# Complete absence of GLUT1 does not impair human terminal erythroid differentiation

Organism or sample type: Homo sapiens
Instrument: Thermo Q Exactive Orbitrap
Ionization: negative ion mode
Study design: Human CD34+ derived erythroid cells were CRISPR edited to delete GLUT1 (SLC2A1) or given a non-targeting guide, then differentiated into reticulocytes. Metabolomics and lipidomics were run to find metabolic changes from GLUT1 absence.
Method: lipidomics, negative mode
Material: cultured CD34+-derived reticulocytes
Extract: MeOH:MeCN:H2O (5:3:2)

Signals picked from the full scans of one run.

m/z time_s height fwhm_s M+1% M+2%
315.1815 166 1.6e4 3 - -
427.3542 167 1.8e5 3 22 -
652.4203 167 1.5e5 2 45 -
399.0973 167 1.2e5 2 27 -
182.0088 167 1.7e4 10 - -
146.0237 167 1.4e4 7 - -
571.2407 167 1.2e5 4 - -
430.3286 167 8.0e4 2 - -
403.3077 167 2.6e4 2 - -
453.3952 167 2.6e4 5 - -
573.2389 167 1.8e4 3 - -
834.5521 167 1.7e4 6 - -
915.5789 167 1.4e4 4 - -
307.2644 168 1.2e5 3 18 -
423.3846 168 1.0e5 4 35 -
916.5928 168 6.2e4 13 51 -
558.3651 168 5.7e4 2 - -
351.2518 168 5.7e4 3 - -
451.3429 168 5.5e4 2 - -
576.3674 168 4.5e4 2 - -
866.5190 168 2.1e4 4 - -
596.2209 168 1.7e5 2 42 -
610.4095 168 1.2e5 3 40 16
892.5927 168 1.1e5 4 57 -
461.1163 168 7.4e4 2 34 -
617.2577 168 3.8e4 2 - -
667.4197 168 3.6e4 2 - -
704.4517 168 2.7e4 2 - -
860.5669 168 2.6e4 8 - -
150.0008 168 1.5e4 6 - -
242.1760 169 1.7e5 2 - -
415.3220 169 1.4e5 2 27 -
386.3278 169 4.3e4 2 - -
471.2423 169 3.5e4 3 - -
447.3597 169 3.1e4 2 - -
636.4250 169 2.2e4 3 - -
167.0704 169 1.3e4 4 - -
493.3359 169 6.9e4 3 - -
666.4359 169 4.3e4 4 - -
437.4001 169 1.9e4 3 - -
174.9332 169 1.6e4 3 - -
203.9995 169 1.5e4 6 - -
559.3466 170 8.6e4 2 - -
920.6225 170 4.7e4 7 45 -
559.4482 170 3.4e4 2 - -
159.0652 170 2.0e4 4 - -
868.5352 170 1.4e4 4 - -
224.0316 170 1.2e4 2 - -
417.2058 170 5.8e4 2 - -
314.0780 170 4.7e4 2 - -
842.5195 170 4.4e4 5 59 -
243.8943 170 3.5e4 8 - -
672.1498 170 3.3e4 2 - -
315.0752 170 3.2e4 2 - -
298.0464 170 2.4e4 4 - -
299.0442 170 2.1e4 10 - -
832.5337 170 1.8e4 4 - -
227.9895 170 1.6e4 6 - -
237.9502 170 1.6e4 4 - -
154.0975 170 1.5e4 4 - -
135.0552 170 1.4e4 5 - -
352.1239 170 1.3e4 3 - -
441.1957 170 1.3e5 3 30 -
501.2171 170 1.2e5 2 - -
461.3488 170 1.2e5 2 - -
515.3744 170 6.5e4 3 - -
427.2342 170 6.1e4 3 - -
431.3533 170 5.2e4 3 - -
963.5851 170 4.0e4 3 45 -
1026.5805 170 3.9e4 3 56 -
697.4909 170 2.1e4 2 - -
481.3021 170 1.6e4 4 - -
201.8584 170 1.3e4 2 - -
527.3956 171 2.6e4 3 - -
468.2890 171 2.5e4 19 - -
239.0958 171 1.7e4 3 - -
846.5509 171 1.1e5 7 50 -
650.4407 171 5.3e4 4 34 -
445.3326 171 4.8e4 2 - -
772.5134 171 2.4e4 6 - -
154.0500 171 1.5e4 3 - -
239.1398 171 1.4e4 4 - -
295.2643 172 1.2e5 4 22 -
396.2475 172 2.5e4 4 - -
721.4002 172 2.4e4 2 - -
901.6014 172 2.2e4 3 - -
271.9406 172 2.0e4 11 - -
198.0767 172 1.4e4 4 - -
168.0017 172 2.9e4 92 - -
231.9434 172 2.3e4 28 - -
236.9918 172 1.8e4 10 - -
306.2009 172 1.8e4 4 - -
285.2073 172 1.6e4 2 - -
216.8799 173 1.5e5 29 - -
1015.6163 173 9.7e4 2 63 -
218.8760 173 7.3e4 29 - -
862.5820 173 7.3e4 7 54 -
515.2143 173 6.0e4 2 - -
313.0423 173 5.5e4 2 - -
143.9903 173 3.0e4 59 - -
